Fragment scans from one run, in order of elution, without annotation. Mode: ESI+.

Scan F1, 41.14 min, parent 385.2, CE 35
188.1 2
206.0 100
367.9 11

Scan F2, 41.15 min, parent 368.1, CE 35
187.0 8
188.0 11
206.0 53
248.1 71
272.1 3
290.2 4
302.1 5
314.2 6
332.2 24
350.1 100

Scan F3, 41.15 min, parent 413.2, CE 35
160.0 4
188.1 7
206.0 100
350.1 2
368.1 3

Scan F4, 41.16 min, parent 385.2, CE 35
189.1 2
206.0 71
207.0 100
367.8 4
368.8 21

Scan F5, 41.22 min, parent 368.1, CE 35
159.8 4
187.0 18
188.0 12
206.1 66
248.1 86
272.1 4
302.2 3
314.2 7
332.1 28
350.2 100

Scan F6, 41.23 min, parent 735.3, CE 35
366.3 7
410.2 100
411.3 23
571.2 14
572.2 71
573.1 23
578.9 11
614.5 11
716.5 18
717.4 8

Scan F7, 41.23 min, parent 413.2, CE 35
160.1 4
188.1 8
206.0 100
248.1 2
368.0 3

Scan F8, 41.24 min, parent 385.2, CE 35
206.0 65
207.0 100
368.0 4
369.0 18

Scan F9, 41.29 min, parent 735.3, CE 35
222.0 14
364.1 8
367.3 9
409.1 82
410.1 100
411.2 16
536.0 7
571.3 40
572.2 85
573.3 12

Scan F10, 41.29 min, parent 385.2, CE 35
189.0 3
206.1 74
207.0 100
368.1 5
368.9 21

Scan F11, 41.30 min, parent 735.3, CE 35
410.5 91
434.3 23
483.5 30
571.6 39
572.3 23
573.3 100
574.3 79
597.7 35
612.4 37
614.1 47

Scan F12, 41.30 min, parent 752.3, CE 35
290.4 28
380.4 21
512.1 57
519.6 35
571.7 100
578.8 35
713.0 43
720.1 38
733.8 85
735.5 29

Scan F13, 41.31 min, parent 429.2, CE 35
206.1 95
222.0 5
267.1 6
367.5 52
368.2 33
382.9 5
385.1 100
393.1 5
400.7 5
411.0 78

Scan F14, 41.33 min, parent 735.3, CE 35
366.1 5
393.3 5
409.3 55
410.2 100
411.2 21
495.8 5
571.4 13
572.2 82
573.2 43
679.0 8

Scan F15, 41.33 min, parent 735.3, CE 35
222.3 48
336.5 64
366.0 55
410.1 79
573.2 46
574.2 45
588.3 47
608.4 50
614.2 85
721.9 100

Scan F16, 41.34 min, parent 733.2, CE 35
222.0 4
366.1 3
384.1 3
409.3 100
451.1 3
495.3 3
496.4 2
552.3 3
569.6 2
571.2 66

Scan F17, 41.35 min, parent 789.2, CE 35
376.0 15
404.0 12
421.2 11
422.1 100
422.9 3
581.9 3
583.0 3
626.1 9
627.1 38

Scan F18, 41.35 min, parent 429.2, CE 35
206.1 60
213.3 4
267.2 15
366.3 5
367.3 15
368.0 28
385.1 100
411.0 53
420.9 3

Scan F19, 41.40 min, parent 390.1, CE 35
173.0 4
182.0 2
184.9 7
203.0 3
210.1 3
228.0 100
270.1 3
298.1 5

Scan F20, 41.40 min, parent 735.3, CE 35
411.1 50
573.7 33
602.2 25
614.4 77
622.2 32
660.6 18
674.0 20
675.2 100
690.4 19
725.4 21

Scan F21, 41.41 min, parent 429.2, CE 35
206.1 79
222.0 8
267.0 83
367.1 14
367.7 53
369.3 5
385.0 100
410.6 19
411.2 47
419.9 5

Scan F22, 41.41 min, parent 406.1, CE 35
244.1 100
286.0 22
303.9 26
315.9 24
332.1 15
345.9 33
377.0 17
387.2 57
388.2 58
389.4 22

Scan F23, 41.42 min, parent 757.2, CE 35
390.2 24
408.3 3
577.2 5
595.3 100
687.5 2

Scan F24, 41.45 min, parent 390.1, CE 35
173.0 5
185.1 8
203.0 2
209.9 3
228.0 100
270.2 2
298.1 3

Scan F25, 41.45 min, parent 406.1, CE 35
141.2 10
244.0 100
286.2 16
315.2 14
333.2 11
342.1 14
343.4 10
387.2 14
388.1 38
394.1 13

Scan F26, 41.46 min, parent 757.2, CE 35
390.2 14
577.1 4
594.6 5
595.3 100
696.6 2

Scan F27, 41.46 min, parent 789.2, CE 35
376.1 16
404.2 13
420.4 3
422.0 100
626.0 7
627.0 45
771.0 2

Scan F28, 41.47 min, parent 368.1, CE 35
188.1 7
189.1 7
206.1 21
207.0 30
248.0 16
249.0 49
315.2 6
327.1 6
333.2 19
351.2 100

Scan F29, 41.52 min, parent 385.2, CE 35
188.1 2
206.0 100
367.1 4
368.0 10

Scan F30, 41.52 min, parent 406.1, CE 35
244.1 100
285.7 23
342.1 25
343.3 21
345.9 19
361.0 15
385.2 24
387.2 50
388.3 85
393.6 18

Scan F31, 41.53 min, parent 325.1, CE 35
212.1 3
268.1 100
269.2 20
271.0 4
288.9 12
307.1 3

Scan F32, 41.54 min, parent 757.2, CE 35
347.8 3
390.1 10
595.2 100
619.6 3
625.4 3
675.9 5
681.7 4
720.9 3
724.1 3
744.9 4

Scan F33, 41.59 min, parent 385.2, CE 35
188.1 2
206.0 100
276.9 2
294.9 3
325.1 3
367.0 5
368.0 12

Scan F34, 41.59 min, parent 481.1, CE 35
319.1 100
463.2 3

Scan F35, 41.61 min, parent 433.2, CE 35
205.0 5
217.1 11
235.1 38
253.1 100
271.0 84
289.1 21
379.0 10
397.1 34
415.1 78
416.3 4

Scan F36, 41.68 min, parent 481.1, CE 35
319.1 100
463.3 2

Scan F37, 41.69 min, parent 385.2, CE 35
160.0 2
188.0 3
206.0 100
277.0 6
294.9 9
325.0 11
349.0 5
367.1 13
368.1 8

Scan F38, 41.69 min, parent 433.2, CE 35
205.0 6
217.1 7
235.1 24
253.1 100
271.1 50
289.1 9
379.2 5
397.1 39
414.5 7
415.2 58

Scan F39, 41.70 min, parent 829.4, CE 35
614.3 6
631.2 46
640.4 8
667.3 13
672.3 100
673.5 11
779.3 10
793.3 26
797.3 32
811.2 10

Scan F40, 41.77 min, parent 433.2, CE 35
211.0 3
217.1 6
235.0 26
253.1 100
271.1 59
289.1 10
379.2 6
397.2 33
415.2 78
416.5 3

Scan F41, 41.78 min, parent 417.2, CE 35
226.1 3
235.1 7
253.2 8
355.3 4
363.2 7
364.3 5
381.2 29
382.1 20
399.2 100
400.2 10

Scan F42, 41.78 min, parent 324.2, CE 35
212.0 3
268.2 100

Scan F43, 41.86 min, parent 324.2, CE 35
212.1 3
268.1 100

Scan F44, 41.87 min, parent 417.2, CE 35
252.9 8
270.2 4
338.2 4
355.2 4
363.2 11
364.2 5
381.1 27
382.2 24
399.2 100
400.2 11

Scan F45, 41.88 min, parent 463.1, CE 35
301.1 100

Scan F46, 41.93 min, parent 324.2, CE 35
212.0 4
268.2 100

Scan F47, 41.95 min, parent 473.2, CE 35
311.2 100
383.2 4
411.3 7
413.2 10
455.4 4

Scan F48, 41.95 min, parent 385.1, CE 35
206.1 100
258.9 8
277.0 39
295.0 83
307.0 9
325.1 71
337.1 8
349.0 42
366.9 99
367.9 13

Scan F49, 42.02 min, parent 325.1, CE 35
212.0 4
268.2 100
269.1 21
271.0 3
288.8 12

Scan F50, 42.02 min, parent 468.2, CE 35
217.1 7
235.0 10
253.1 39
289.0 100
306.0 75
414.6 13
415.3 9
433.0 10
450.2 22
451.0 7

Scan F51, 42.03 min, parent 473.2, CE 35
311.1 100
411.3 6
413.2 4
455.3 3

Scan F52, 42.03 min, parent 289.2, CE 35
126.9 5
235.0 7
243.0 2
253.0 100
261.0 3
271.0 80

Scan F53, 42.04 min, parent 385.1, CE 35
206.0 88
259.0 11
264.9 7
276.9 32
294.9 72
325.0 56
336.9 5
349.0 28
367.0 100
368.2 10

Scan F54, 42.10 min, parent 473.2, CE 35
311.2 100
411.3 7
413.3 4
455.2 5

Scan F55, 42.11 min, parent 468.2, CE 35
235.1 19
253.2 45
270.9 22
289.1 100
306.1 45
423.3 16
432.6 29
433.4 17
450.1 36
451.3 19

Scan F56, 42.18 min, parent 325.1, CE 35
212.1 4
268.1 100
269.2 18
270.9 3
288.9 14
307.2 3

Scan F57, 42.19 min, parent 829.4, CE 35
614.4 13
635.4 16
640.3 21
667.2 18
672.3 84
779.5 9
793.3 10
797.4 100
810.3 4
811.1 12

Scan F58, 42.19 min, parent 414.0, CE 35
206.2 12
294.1 18
301.2 33
302.2 7
306.2 6
319.6 6
324.1 100
367.5 6
395.4 25
396.3 19

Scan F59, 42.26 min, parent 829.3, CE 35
614.3 9
635.4 5
640.3 14
658.2 2
672.2 24
753.3 2
761.3 2
779.4 5
793.3 4
797.3 100

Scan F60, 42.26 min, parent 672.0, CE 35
317.2 53
396.2 39
448.8 41
563.4 58
609.3 44
640.6 100
648.7 43
653.2 60
654.5 54
655.6 62

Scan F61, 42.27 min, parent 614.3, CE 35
248.2 35
311.1 100
312.4 39
434.3 53
452.1 66
541.4 33
569.8 46
596.3 83
597.1 55
598.8 45

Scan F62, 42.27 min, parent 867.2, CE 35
300.8 35
397.2 72
427.2 58
535.2 53
559.2 37
577.1 53
579.2 100
678.3 51
710.4 51
714.9 84

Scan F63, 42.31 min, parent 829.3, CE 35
614.3 12
635.2 6
640.3 11
667.3 2
672.3 21
761.3 3
779.5 4
793.4 3
797.3 100
811.4 3

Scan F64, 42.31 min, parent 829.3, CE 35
614.4 9
615.4 4
635.3 8
640.3 10
641.3 5
672.2 28
673.3 10
779.3 5
797.4 100
798.4 42

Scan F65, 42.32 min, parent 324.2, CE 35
212.1 4
268.1 100

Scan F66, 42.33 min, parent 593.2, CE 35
203.1 64
234.0 21
351.3 21
381.2 22
383.2 100
384.2 21
413.4 50
431.3 75
545.3 26
563.3 37

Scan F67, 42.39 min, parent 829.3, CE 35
614.3 11
635.5 5
640.3 11
672.2 24
761.4 2
779.4 4
793.3 3
797.3 100
811.3 3

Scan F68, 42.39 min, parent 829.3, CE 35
614.4 10
635.3 6
640.3 10
641.4 5
672.3 30
673.4 9
779.4 6
797.4 100
798.3 36
811.3 3

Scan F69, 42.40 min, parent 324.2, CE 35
212.0 3
268.1 100

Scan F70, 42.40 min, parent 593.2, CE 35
203.0 33
234.0 25
235.1 9
381.1 25
383.2 100
396.1 42
413.1 13
431.3 64
545.2 13
563.4 39

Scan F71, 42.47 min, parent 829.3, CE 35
614.3 13
635.3 8
640.3 10
641.3 5
672.2 28
673.3 12
779.3 6
793.3 4
797.3 100
798.3 46

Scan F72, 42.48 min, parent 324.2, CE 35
212.1 3
268.2 100

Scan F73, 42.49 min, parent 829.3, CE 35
614.3 5
615.4 9
641.3 8
642.3 7
672.4 7
673.2 25
674.3 7
780.3 7
798.3 100
799.4 45

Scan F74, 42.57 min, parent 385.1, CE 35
206.1 33
259.0 14
264.9 8
276.9 42
294.9 81
307.0 6
325.0 56
336.9 10
349.0 38
367.0 100

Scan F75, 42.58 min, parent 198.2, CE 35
68.9 52
80.9 54
83.0 100
92.9 43
94.8 44
96.9 76
106.9 54
121.0 42
128.0 35
180.1 48

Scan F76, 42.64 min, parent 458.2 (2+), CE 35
157.0 13
185.0 18
366.2 30
400.9 19
414.9 100
449.5 30
471.3 13
586.4 17
731.4 86
732.4 20

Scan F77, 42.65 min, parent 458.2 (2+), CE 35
185.0 25
366.2 28
400.9 16
414.9 100
435.4 15
449.5 32
471.2 18
586.4 24
731.3 87
732.4 35

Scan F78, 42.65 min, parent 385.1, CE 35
206.1 33
259.0 14
277.0 45
294.9 90
306.9 6
325.1 56
337.1 7
349.0 38
367.0 100
368.1 4

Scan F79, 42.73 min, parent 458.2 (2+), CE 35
185.0 17
366.2 24
415.0 100
435.5 22
449.3 15
449.9 17
471.2 18
586.3 21
731.3 80
732.4 26

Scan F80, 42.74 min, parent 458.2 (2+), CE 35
156.9 14
184.9 17
366.1 30
414.9 100
435.4 15
449.5 34
471.3 18
586.3 22
731.3 74
732.3 32

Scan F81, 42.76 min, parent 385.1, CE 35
206.1 41
259.0 14
277.0 34
295.0 72
307.1 6
325.0 47
336.6 7
349.0 32
367.0 100
368.0 9

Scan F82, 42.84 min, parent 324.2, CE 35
212.1 3
268.2 100

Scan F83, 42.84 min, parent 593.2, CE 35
203.1 8
363.1 7
365.3 7
381.1 34
409.3 22
431.2 7
545.3 28
561.4 6
563.3 100
564.4 9

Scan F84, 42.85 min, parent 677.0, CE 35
469.3 64
512.7 100
514.4 57
515.7 52
581.1 50
587.2 68
641.2 58
655.0 96
657.2 52
659.2 99

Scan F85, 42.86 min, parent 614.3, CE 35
333.6 24
407.2 26
415.2 41
421.2 25
452.2 37
515.2 43
517.9 27
552.7 27
597.0 100
598.1 25

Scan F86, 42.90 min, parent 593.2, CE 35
203.0 10
363.3 12
381.1 45
409.1 20
431.2 13
545.3 46
561.2 12
562.7 11
563.3 100
564.0 12

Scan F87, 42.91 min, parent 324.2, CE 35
212.0 3
268.1 100

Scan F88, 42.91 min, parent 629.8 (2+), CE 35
305.2 13
387.3 46
488.4 16
514.3 13
577.2 65
612.0 13
616.8 13
753.1 29
771.3 29
872.3 100

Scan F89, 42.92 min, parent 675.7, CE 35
478.6 38
513.2 74
575.2 16
578.1 19
585.0 79
594.6 100
629.0 53
643.6 18
652.4 24
657.0 24

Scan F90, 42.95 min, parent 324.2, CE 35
212.1 3
268.1 100

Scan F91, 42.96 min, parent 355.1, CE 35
203.0 3
206.1 81
248.0 31
302.0 7
313.8 7
320.1 9
336.5 4
337.4 19
338.0 100

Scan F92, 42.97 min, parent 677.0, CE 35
500.9 30
514.6 40
526.7 54
572.3 22
593.9 100
616.0 24
628.2 28
635.8 55
658.7 54
661.3 48

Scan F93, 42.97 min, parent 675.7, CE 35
513.3 76
520.7 42
585.7 45
615.1 39
629.9 54
637.8 52
644.1 38
652.7 63
657.9 100
662.8 44

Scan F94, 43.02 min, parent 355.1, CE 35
206.1 60
248.1 28
302.1 6
313.8 2
320.1 8
336.4 2
338.0 100

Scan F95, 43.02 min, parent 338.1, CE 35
188.0 3
206.0 90
218.0 8
248.2 99
272.2 2
284.2 3
302.2 16
320.2 100

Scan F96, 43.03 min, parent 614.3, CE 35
195.0 3
232.2 4
302.0 4
357.0 2
381.4 3
407.2 100
434.1 4
568.4 5
569.0 60
594.0 4

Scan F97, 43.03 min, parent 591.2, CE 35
235.1 3
379.2 12
381.2 3
399.1 3
429.2 100
561.2 7

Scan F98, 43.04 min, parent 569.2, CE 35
205.2 17
357.1 32
406.8 100
407.5 30
437.3 19
478.7 20
480.1 19
533.4 21
550.2 25
551.4 83

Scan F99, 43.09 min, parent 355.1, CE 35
206.0 64
248.1 27
302.1 5
320.1 10
337.9 100

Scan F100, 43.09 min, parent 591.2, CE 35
234.1 2
235.1 3
379.2 14
381.2 2
399.3 2
429.3 100
561.3 9

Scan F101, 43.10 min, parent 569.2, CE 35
205.1 16
211.0 25
329.3 8
357.2 48
389.2 7
407.1 100
449.2 9
463.1 18
479.0 11
551.4 29

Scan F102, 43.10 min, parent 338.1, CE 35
206.0 89
218.2 7
248.1 100
272.2 2
284.2 3
302.1 23
320.1 94

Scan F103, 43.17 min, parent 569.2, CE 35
205.1 14
211.0 10
357.2 19
375.0 11
389.4 10
407.0 100
550.5 19
551.9 11
553.4 10
560.1 14

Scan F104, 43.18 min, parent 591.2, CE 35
235.0 2
379.1 15
399.3 2
429.2 100
561.2 7

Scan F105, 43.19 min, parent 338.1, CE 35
188.0 4
206.1 93
218.1 7
248.1 100
272.1 3
284.1 3
302.1 18
320.1 90

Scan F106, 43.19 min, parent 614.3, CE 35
211.3 2
357.1 11
375.1 3
406.5 9
407.1 100
568.9 63

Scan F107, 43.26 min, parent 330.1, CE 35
136.0 48
168.0 100
294.2 7
312.1 5

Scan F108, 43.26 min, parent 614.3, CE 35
194.9 5
205.1 7
307.5 9
357.2 7
375.3 8
407.1 100
554.3 4
568.3 20
569.1 68
605.5 6

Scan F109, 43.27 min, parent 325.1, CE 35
212.1 3
268.2 100
269.1 19
271.0 3
288.8 11
307.1 2

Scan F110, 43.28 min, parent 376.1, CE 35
212.0 8
224.0 100
254.1 7
358.1 4

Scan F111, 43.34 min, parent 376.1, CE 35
212.0 8
224.0 100
254.2 7
358.2 3

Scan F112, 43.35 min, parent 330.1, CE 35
135.9 43
167.9 100
294.1 6
312.2 5

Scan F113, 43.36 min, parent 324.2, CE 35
212.1 3
268.1 100

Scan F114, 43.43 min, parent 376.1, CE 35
212.0 9
224.0 100
254.1 9
358.1 5

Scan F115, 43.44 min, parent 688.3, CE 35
494.3 14
526.2 100
655.9 4

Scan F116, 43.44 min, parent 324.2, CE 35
212.1 3
268.1 100

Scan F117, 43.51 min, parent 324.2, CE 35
212.1 3
268.2 100

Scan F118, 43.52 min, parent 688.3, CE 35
494.3 17
526.2 100
665.3 4

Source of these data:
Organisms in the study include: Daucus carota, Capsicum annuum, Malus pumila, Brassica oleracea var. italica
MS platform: LTQ-FT (Thermo Fisher Scientific)
Run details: tissue: flesh of fruit; isolate: KDRI2022_SE62_KP007; organism: Vitis sp.
Title: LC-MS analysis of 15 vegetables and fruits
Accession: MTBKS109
